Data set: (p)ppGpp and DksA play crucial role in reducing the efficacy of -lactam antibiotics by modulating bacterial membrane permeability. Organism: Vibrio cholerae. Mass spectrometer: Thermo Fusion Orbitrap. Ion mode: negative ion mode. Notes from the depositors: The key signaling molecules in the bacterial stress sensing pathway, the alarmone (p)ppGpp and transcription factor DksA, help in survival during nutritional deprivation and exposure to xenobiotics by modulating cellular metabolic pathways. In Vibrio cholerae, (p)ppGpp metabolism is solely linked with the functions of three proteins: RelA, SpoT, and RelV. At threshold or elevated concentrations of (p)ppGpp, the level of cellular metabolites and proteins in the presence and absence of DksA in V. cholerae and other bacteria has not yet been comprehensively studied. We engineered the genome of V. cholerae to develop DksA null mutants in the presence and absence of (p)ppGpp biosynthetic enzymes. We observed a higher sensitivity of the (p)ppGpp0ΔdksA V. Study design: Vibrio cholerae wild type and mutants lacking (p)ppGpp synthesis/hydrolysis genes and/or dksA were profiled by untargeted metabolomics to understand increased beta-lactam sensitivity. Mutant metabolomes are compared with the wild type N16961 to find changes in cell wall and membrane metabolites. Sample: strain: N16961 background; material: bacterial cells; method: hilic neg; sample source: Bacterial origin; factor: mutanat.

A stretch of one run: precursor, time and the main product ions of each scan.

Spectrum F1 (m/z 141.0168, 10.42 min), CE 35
strong (>30%): 59.0135

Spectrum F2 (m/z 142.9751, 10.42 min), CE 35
strong (>30%): 59.0135
medium (5-30%): 80.9163
weak (<5%): 60.0168

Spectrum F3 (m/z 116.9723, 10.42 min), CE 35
strong (>30%): 99.9253 73.0290 59.0134

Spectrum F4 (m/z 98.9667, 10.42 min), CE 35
strong (>30%): 60.9928 59.0134
medium (5-30%): 73.5226 71.7248 53.3196 50.7427

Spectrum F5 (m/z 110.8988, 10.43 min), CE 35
strong (>30%): 106.9426 98.0835 68.0042

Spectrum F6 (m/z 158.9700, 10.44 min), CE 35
strong (>30%): 59.0135
medium (5-30%): 61.0176
weak (<5%): 60.0167

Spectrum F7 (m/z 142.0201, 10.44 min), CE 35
strong (>30%): 59.0135
medium (5-30%): 60.0168
weak (<5%): 136.1205 69.0675 65.0027 55.0715 51.0750

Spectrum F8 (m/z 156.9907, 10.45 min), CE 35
strong (>30%): 59.0135

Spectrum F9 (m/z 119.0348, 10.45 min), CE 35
strong (>30%): 59.0135

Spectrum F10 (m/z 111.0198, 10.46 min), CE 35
strong (>30%): 111.0195 95.6734 62.0003 57.5969 50.3538

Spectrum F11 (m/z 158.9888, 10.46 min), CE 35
strong (>30%): 59.0135
medium (5-30%): 61.0176
weak (<5%): 60.0167

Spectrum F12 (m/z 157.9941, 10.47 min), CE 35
strong (>30%): 59.0135
medium (5-30%): 60.0168
